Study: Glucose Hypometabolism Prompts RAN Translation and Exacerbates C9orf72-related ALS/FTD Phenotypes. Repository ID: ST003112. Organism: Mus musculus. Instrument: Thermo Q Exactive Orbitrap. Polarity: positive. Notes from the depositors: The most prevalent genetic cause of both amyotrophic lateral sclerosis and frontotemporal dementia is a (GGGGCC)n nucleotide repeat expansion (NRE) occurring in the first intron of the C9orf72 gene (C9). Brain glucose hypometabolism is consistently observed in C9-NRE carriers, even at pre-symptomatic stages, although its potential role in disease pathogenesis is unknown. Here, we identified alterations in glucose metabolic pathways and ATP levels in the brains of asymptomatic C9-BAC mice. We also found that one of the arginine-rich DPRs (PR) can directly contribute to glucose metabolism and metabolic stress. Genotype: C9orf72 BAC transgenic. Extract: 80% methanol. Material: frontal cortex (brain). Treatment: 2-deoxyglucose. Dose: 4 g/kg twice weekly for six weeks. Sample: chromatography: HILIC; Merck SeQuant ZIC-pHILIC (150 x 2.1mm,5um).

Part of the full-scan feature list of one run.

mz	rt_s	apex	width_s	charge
81.044	14	1.7e6	8	-
83.060	17	3.6e6	16	-
83.060	24	3.1e6	5	-
158.153	35	1.1e6	473	-
83.060	55	3.5e6	30	-
81.044	55	1.7e6	7	-
81.045	59	1.6e6	10	-
83.060	89	3.1e6	7	-
81.045	92	1.7e6	8	-
83.060	98	3.1e6	7	-
163.132	105	2.6e6	9	-
567.025	114	6.6e6	13	3
393.284	114	5.0e6	15	1
596.375	114	4.0e6	12	3
611.051	114	3.1e6	12	3
625.726	114	2.4e6	12	3
640.401	114	1.7e6	12	3
655.077	114	1.1e6	12	3
376.257	114	8.6e5	14	1
669.752	114	7.8e5	10	3
907.559	114	7.3e5	12	2
537.674	115	7.5e6	13	3
508.324	115	7.2e6	14	3
522.999	115	6.9e6	14	3
552.349	115	6.5e6	13	3
687.429	115	5.1e6	15	2
581.700	115	4.9e6	12	3
753.468	115	4.5e6	15	2
731.455	115	4.5e6	17	2
775.481	115	3.6e6	17	2
797.494	115	3.0e6	15	2
819.507	115	2.5e6	15	2
841.520	115	2.2e6	13	2
863.533	115	1.5e6	13	2
493.648	116	6.4e6	15	3
478.973	116	5.7e6	14	3
665.416	116	5.0e6	15	2
885.546	116	1.0e6	14	2
709.442	118	5.0e6	14	2
643.403	118	4.8e6	15	2
621.390	118	4.2e6	15	2
464.297	118	4.0e6	15	3
599.377	118	3.1e6	15	2
449.622	118	1.9e6	14	3
553.352	118	1.2e6	13	-
304.174	118	5.7e5	14	1
386.252	118	5.7e5	15	1
577.364	119	2.5e6	15	2
555.351	119	1.6e6	17	2
533.338	119	1.1e6	17	2
316.319	119	7.4e5	18	1
511.325	119	6.7e5	15	2
308.242	120	1.4e6	13	1
236.200	120	1.0e6	17	1
291.215	120	8.7e5	13	1
306.262	121	2.5e6	14	1
219.173	121	1.3e6	18	1
205.143	121	1.1e6	12	1
222.169	121	7.6e5	12	1
233.174	123	1.1e6	13	1
288.288	124	2.8e7	21	1
83.060	124	6.2e6	10	-
266.159	124	1.3e6	10	1
384.294	124	1.1e6	14	-
212.142	124	8.8e5	14	1
250.200	124	5.7e5	12	1
326.252	125	2.7e6	12	1
309.226	125	2.5e6	12	1
249.132	125	1.4e6	9	1
228.195	125	5.8e5	23	1
83.060	127	6.1e6	6	-
239.088	127	4.2e6	9	1
236.148	127	7.5e5	9	1
217.106	128	2.7e6	13	1
234.133	128	1.7e6	12	1
219.122	128	4.9e5	9	1
251.184	129	2.7e7	10	1
273.166	129	3.4e6	12	1
268.211	129	2.5e6	12	1
163.132	130	3.3e6	18	-
325.221	133	9.0e5	13	1
342.247	133	6.1e5	12	1
304.283	133	5.9e5	17	1
83.060	134	5.8e6	32	-
476.304	136	7.5e5	13	1
432.278	137	1.5e6	12	1
122.096	138	5.9e5	14	1
193.143	140	2.9e6	9	1
388.252	140	2.7e6	12	1
210.169	140	1.2e6	8	1
215.125	140	8.1e5	8	1
344.226	142	4.2e6	9	1
212.019	145	1.5e6	8	1
283.174	146	7.5e5	9	1
300.200	147	2.9e6	11	1
256.174	153	2.6e6	9	1
239.148	153	2.5e6	9	1
192.159	155	7.0e5	12	1
219.083	158	6.3e5	8	1
114.091	161	3.4e6	17	1
195.122	162	1.1e7	8	1
212.148	162	2.9e6	9	1
124.075	162	1.6e6	11	1
217.104	162	1.4e6	8	1
292.262	165	1.1e6	29	1
83.060	166	4.5e6	13	-
138.091	166	3.3e6	9	1
125.107	166	6.7e5	12	1
198.052	167	5.7e5	8	-
189.073	169	2.3e6	7	1
244.190	173	2.1e6	5	1
226.179	173	1.1e6	5	1
151.096	174	1.2e7	5	1
533.323	174	6.8e6	9	1
168.122	174	5.6e6	5	1
264.231	174	2.8e6	20	1
244.262	174	2.7e6	18	1
173.078	174	1.6e6	6	1
516.297	174	1.0e6	9	1
130.086	174	7.8e5	9	1
480.276	174	7.7e5	8	1
498.286	174	5.4e5	9	1
247.165	175	2.3e6	10	1
155.117	179	7.0e5	27	-
83.060	180	4.2e6	9	-
250.215	180	9.6e5	34	1
206.190	186	5.0e5	34	1
83.060	192	3.9e6	9	-
163.132	198	2.6e6	60	-
219.173	198	7.2e5	46	-
97.076	203	7.1e5	18	1
83.060	206	4.7e6	19	-
164.081	206	5.9e5	19	-
123.055	208	4.3e7	21	1
83.060	213	4.1e6	16	-
153.065	213	8.4e5	17	1
96.044	221	2.0e6	15	1
126.127	228	5.9e5	26	-
222.184	231	1.8e6	38	1
81.045	233	1.5e6	8	-
250.092	236	4.9e5	19	1
208.169	247	2.3e6	30	1
81.044	250	1.8e6	5	-
199.079	255	5.4e5	18	-
83.060	256	3.4e6	7	-
246.169	261	1.0e6	31	1
247.165	265	1.2e6	205	-
168.065	267	1.4e6	15	1
130.159	274	1.4e7	25	1
83.060	281	4.4e6	5	-
199.079	281	1.1e6	13	1
83.060	283	4.6e6	5	-
238.179	283	7.6e5	39	1
257.098	286	1.3e7	14	1
252.143	286	8.6e6	14	1
235.117	286	7.0e6	14	1
217.106	286	6.0e6	14	1
173.080	286	2.2e6	14	1
273.072	286	7.7e5	14	1
81.044	288	1.7e6	46	-
118.086	288	6.2e5	13	-
232.153	299	3.5e6	17	1
150.112	300	3.9e6	7	1
114.091	301	1.3e6	18	-
83.060	304	6.3e6	34	-
123.055	304	1.3e6	11	-
102.127	304	6.2e5	11	1
132.101	306	5.5e5	19	-
309.129	309	5.1e5	14	1
268.088	310	2.4e6	20	-
268.083	310	8.5e5	19	-
543.184	311	6.4e5	18	1
268.103	312	3.1e8	22	1
269.100	312	3.2e6	22	-
163.132	313	2.5e6	13	-
479.190	313	2.3e6	23	-
181.141	313	9.9e5	34	1
118.086	313	7.6e5	23	-
224.163	313	6.1e5	34	-
268.091	314	1.8e6	17	-
123.055	314	1.3e6	6	-
271.110	314	5.9e5	18	-
290.084	317	8.3e5	12	-
180.137	318	8.9e6	37	-
236.163	318	3.5e6	25	1
137.058	319	5.3e5	14	-
172.132	320	1.6e6	15	1
123.055	322	1.4e6	21	-
137.058	323	6.8e5	9	1
136.061	324	3.6e7	15	1
83.060	324	5.2e6	9	-
113.070	324	9.7e5	7	-
177.088	324	5.3e5	14	1
95.060	330	6.6e5	143	-
270.169	334	6.7e5	18	1
114.066	337	7.3e7	13	1
227.124	337	1.7e7	13	1
172.119	338	1.4e6	17	1
136.048	338	1.3e6	13	1
115.063	338	8.2e5	13	1
102.127	338	7.2e5	5	-
124.086	338	5.9e5	171	-
146.117	341	8.9e6	17	1
123.055	341	1.3e6	75	-
130.086	341	9.3e5	17	1
178.122	341	5.3e5	25	1
83.060	346	4.2e6	8	-
218.138	349	7.8e6	13	1
102.127	349	1.9e6	17	1
158.117	350	1.9e6	6	1
171.112	350	7.8e5	43	-
186.098	351	5.9e5	12	1
143.081	354	1.0e6	13	1
138.054	354	7.1e5	11	1
443.039	355	1.9e6	9	1
421.057	355	1.7e6	11	1
118.086	355	9.0e5	28	-
241.154	356	3.9e6	17	1
340.135	356	3.8e6	11	1
166.122	356	1.1e6	37	-
104.070	356	6.6e5	26	1
83.060	358	4.4e6	10	-
291.043	360	8.3e6	13	1
102.066	360	3.1e6	5	-
229.154	360	1.7e6	15	1
307.017	360	1.0e6	13	1
269.061	361	5.5e6	13	1
327.114	361	1.1e6	13	1
203.124	363	5.3e6	9	1
83.060	363	4.2e6	14	-
171.112	363	9.7e5	20	-
252.035	363	6.7e5	13	1
251.051	363	6.4e5	11	1
238.104	365	6.0e6	8	1
102.066	365	4.3e6	6	1
139.050	365	1.1e6	11	1
138.042	366	6.5e5	6	1
178.072	368	8.1e5	16	1
116.107	369	1.4e6	14	-
210.148	369	6.4e5	42	1
137.045	372	4.2e7	16	1
159.027	373	1.2e7	18	1
295.065	373	5.3e6	13	1
175.001	373	3.8e6	18	1
200.053	373	3.3e6	18	1
138.042	373	6.3e5	10	-
195.098	374	1.5e6	19	-
116.107	374	1.3e6	11	1
273.083	374	5.6e5	14	1
83.060	377	4.0e6	11	-
181.009	377	5.6e5	15	1
114.091	378	1.2e6	60	-
241.060	380	5.2e5	21	1
178.122	382	4.1e6	30	1
182.080	382	7.8e5	19	1
200.033	382	7.3e5	21	-
121.072	382	6.2e5	10	-
144.101	388	2.2e6	13	1
118.086	392	9.2e5	19	-
196.132	394	6.5e6	38	1
186.098	394	6.2e6	12	1
114.066	394	5.1e6	14	1
262.164	394	2.3e6	10	1
196.080	395	5.3e6	10	1
174.098	395	8.3e5	11	1
104.070	395	5.2e5	25	1
166.086	396	2.0e7	11	1
120.080	396	4.1e6	11	1
76.075	396	1.4e6	9	1
105.042	396	8.1e5	101	1
207.112	396	4.9e5	11	1
268.103	397	9.1e5	22	1
164.091	397	5.1e5	9	1
118.122	399	3.7e6	15	1
163.132	399	2.9e6	100	-
185.064	399	2.9e6	10	1
613.280	400	1.1e6	12	1
104.070	400	5.7e5	16	1
205.120	401	5.5e5	6	-
204.122	405	2.2e8	14	1
83.060	405	4.8e6	20	-
133.071	405	1.8e6	15	-
145.071	405	5.4e5	14	1
227.085	406	2.8e7	14	1
205.103	406	6.2e6	14	1
118.086	406	2.3e6	7	-
133.105	406	1.2e6	14	1
228.082	406	6.1e5	12	-
132.101	407	2.2e7	14	1
136.075	407	3.0e6	21	1
243.059	407	1.8e6	14	1
86.096	407	1.3e6	14	1
102.066	407	1.2e6	15	-
173.128	407	8.2e5	11	1
152.106	408	2.4e6	21	1
204.130	408	1.2e6	11	-
83.060	410	4.5e6	7	-
81.044	410	1.2e6	14	-
119.089	410	7.6e5	4	-
102.091	412	7.3e5	16	1
495.165	412	6.5e5	6	1
187.068	412	4.9e5	10	1
136.061	413	7.5e5	29	-
291.068	415	5.0e6	9	1
307.042	415	1.4e6	15	1
332.095	415	1.2e6	9	1
123.055	415	1.2e6	52	-
114.091	415	1.2e6	21	-
118.086	417	8.5e7	10	1
176.139	417	8.4e6	9	1
258.130	417	9.3e5	11	1
81.044	418	1.4e6	20	-
137.045	420	3.2e7	15	1
269.087	420	1.9e7	13	1
327.140	420	1.2e6	11	1
114.066	420	1.1e6	11	-
178.072	420	6.0e5	13	1
171.027	421	7.2e6	5	-
220.117	421	2.3e6	8	1
537.167	421	2.3e6	11	1
423.133	421	2.1e6	16	1
559.148	421	1.5e6	14	1
140.068	422	6.0e5	11	-
90.066	423	9.5e6	5	-
401.151	424	3.4e6	12	1
248.148	424	2.8e6	11	1
90.066	426	1.8e7	13	1
171.027	426	1.4e7	5	-
156.056	426	6.4e6	7	-
102.066	426	5.4e6	7	-
156.050	426	2.8e6	10	-
196.080	426	2.6e6	23	1
155.046	426	1.5e6	11	-
420.124	426	6.5e5	10	2
352.117	426	5.1e5	12	2
133.071	428	1.9e8	14	1
265.135	428	7.2e6	12	1
212.127	428	1.0e6	20	-
73.039	428	5.6e5	11	-
134.075	429	6.3e6	14	1
102.066	429	5.6e6	8	1
286.084	429	2.8e6	10	1
134.068	429	2.8e6	14	1
155.059	429	9.8e5	17	-
218.077	430	8.7e6	10	1
114.091	430	1.1e6	6	-
172.558	430	1.0e6	8	-
144.056	430	8.2e5	10	-
218.579	430	7.2e5	10	2
210.088	430	6.6e5	10	2
155.053	432	2.1e8	20	1
287.117	432	2.1e7	19	1
171.027	432	1.5e7	8	1
156.050	432	3.1e6	12	1
191.124	432	1.4e6	23	-
114.066	432	1.3e6	6	-
152.045	432	1.1e6	10	-
257.588	432	7.1e5	8	-
288.114	432	5.2e5	17	-
163.132	433	3.0e6	16	-
138.054	433	2.5e6	5	-
363.103	433	6.8e5	17	1
224.077	433	5.8e5	7	-
162.075	434	5.4e6	6	1
151.086	434	2.0e6	16	1
233.082	434	9.9e5	8	-
114.066	435	1.3e6	26	-
155.062	436	8.0e5	17	-
138.054	438	4.9e6	11	1
163.082	439	1.2e6	12	1
201.038	439	4.9e5	14	-
185.064	440	8.0e6	14	1
145.071	440	4.3e6	12	1
317.128	440	1.3e6	11	1
155.048	440	5.1e5	7	-
245.160	443	1.5e6	13	1
81.044	443	1.4e6	53	-
171.076	443	1.1e6	12	1
104.070	443	5.4e5	7	-
299.117	444	4.1e6	20	-
277.135	445	4.3e6	16	1
141.065	449	4.4e6	13	1
136.061	449	7.3e5	29	-
112.050	450	3.4e6	11	1
244.092	451	6.7e6	11	1
205.096	451	2.4e6	13	-
188.070	451	1.2e6	14	1
487.176	451	1.2e6	10	1
266.074	451	7.4e5	10	1
138.091	453	1.1e6	14	1
148.133	454	7.0e5	19	1
150.058	455	1.3e7	13	1
133.031	455	1.2e6	10	1
104.070	458	7.7e5	15	-
83.060	461	4.4e6	24	-
74.096	461	6.5e5	54	-
163.132	463	3.2e6	29	-
114.091	464	1.2e6	12	-
229.089	464	5.8e5	24	-
227.097	464	5.2e5	9	-
